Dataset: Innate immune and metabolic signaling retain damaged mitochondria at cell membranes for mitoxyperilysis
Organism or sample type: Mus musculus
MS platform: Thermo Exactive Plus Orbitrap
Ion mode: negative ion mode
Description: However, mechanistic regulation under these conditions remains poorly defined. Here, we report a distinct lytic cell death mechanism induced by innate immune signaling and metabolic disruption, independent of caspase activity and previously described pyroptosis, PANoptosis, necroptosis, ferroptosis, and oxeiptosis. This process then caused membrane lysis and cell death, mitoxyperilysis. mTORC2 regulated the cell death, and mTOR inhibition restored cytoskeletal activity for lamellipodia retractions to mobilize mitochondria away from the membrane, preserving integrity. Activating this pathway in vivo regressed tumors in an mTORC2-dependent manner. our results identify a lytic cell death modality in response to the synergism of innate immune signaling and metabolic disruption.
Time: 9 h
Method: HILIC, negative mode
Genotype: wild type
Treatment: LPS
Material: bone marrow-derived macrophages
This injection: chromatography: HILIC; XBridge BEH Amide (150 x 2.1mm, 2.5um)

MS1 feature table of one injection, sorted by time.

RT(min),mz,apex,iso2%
23.29,82.0296,1.9e5,-
23.29,125.0357,1.8e5,-
23.29,65.0141,1.6e5,-
23.29,91.0301,1.5e5,-
23.29,136.0516,9.8e4,-
23.29,108.0204,9.6e4,-
23.29,110.0360,6.5e4,-
23.29,148.0516,6.5e4,-
23.29,99.0064,6.0e4,-
23.33,122.0360,1.3e5,-
23.33,137.0357,9.4e4,-
23.33,134.0360,7.3e4,-
23.33,121.0407,6.1e4,-
23.33,155.0463,5.7e4,-
23.33,127.0513,5.6e4,-
23.33,140.0466,5.3e4,-
23.37,210.9314,8.0e4,-
23.41,123.0200,5.7e4,-
23.41,152.0466,5.5e4,-
23.41,112.0404,5.0e4,-
23.46,78.9588,7.8e5,-
23.46,86.0246,4.1e5,-
23.46,113.0357,3.0e5,-
23.46,84.0089,2.7e5,-
23.46,111.0200,2.5e5,-
23.46,95.0251,2.1e5,-
23.46,65.9981,1.7e5,-
23.46,69.0090,9.1e4,-
23.46,141.0305,6.4e4,-
23.46,129.0306,6.0e4,-
23.46,138.0309,4.7e4,-
23.54,100.0040,1.8e5,-
23.54,84.0282,4.3e4,-
23.58,96.0091,3.5e5,-
23.58,99.0200,1.9e5,-
23.58,102.0197,1.7e5,-
23.58,235.9790,9.8e4,-
23.62,236.9712,7.6e5,-
23.62,210.9100,7.7e4,-
23.66,208.9310,1.0e5,-
23.71,235.9735,7.2e4,-
23.75,231.9785,7.8e5,-
23.75,230.9799,1.5e5,-
23.75,212.9104,4.3e4,-
23.79,238.9686,8.1e4,-
23.79,267.9450,4.5e4,-
23.83,99.0281,9.4e4,-
23.92,233.9787,1.5e5,-
23.92,166.8331,5.0e4,-
23.96,130.0146,5.3e4,-
24.04,132.0303,1.5e5,-
24.08,197.8079,9.1e4,-
24.17,158.8467,1.0e5,-
24.21,195.8108,6.3e4,-
24.38,257.8191,3.5e5,-
24.38,161.8424,5.7e4,-
24.42,255.8220,3.6e5,-
24.42,219.8452,6.1e4,-
24.46,259.8159,1.0e5,-
24.54,244.8974,4.4e4,-
24.84,115.0036,4.2e4,-
24.92,317.8303,4.3e4,-
25.17,315.8332,6.8e4,-
25.26,88.9879,5.1e5,-
25.26,103.0037,2.0e5,-
25.26,115.0036,5.3e4,-
25.51,115.0036,4.6e4,-
25.76,208.9346,6.2e4,-
25.76,115.0037,5.1e4,-
26.01,719.2467,5.1e4,-
26.14,683.2706,6.2e5,4
26.31,220.9708,6.0e4,-
26.47,92.9279,4.5e4,-
26.64,115.0036,4.6e4,-
27.02,115.0036,4.6e4,-
27.27,259.8159,8.6e4,-
27.31,255.8220,3.0e5,-
27.35,161.8424,5.7e4,-
27.35,219.8453,5.6e4,-
27.39,257.8190,2.9e5,-
27.39,202.0286,2.3e5,-
27.48,164.8362,6.0e5,-
27.48,158.8467,8.8e4,-
27.48,317.8302,5.1e4,-
27.52,166.8331,4.2e4,-
27.60,315.8332,7.9e4,-
27.73,178.9602,6.6e4,-
27.81,233.0151,4.9e4,-
27.81,301.0264,4.9e4,-
27.81,159.0149,4.5e4,-
27.85,203.0294,1.9e5,-
27.85,379.0040,1.9e5,-
27.85,217.0202,1.2e5,-
27.85,283.0283,1.0e5,-
27.85,204.0263,8.2e4,-
27.89,220.8530,4.9e4,-
27.94,176.9811,3.0e5,-
27.98,254.9483,1.5e5,-
27.98,345.0347,6.6e4,-
27.98,380.0045,5.4e4,-
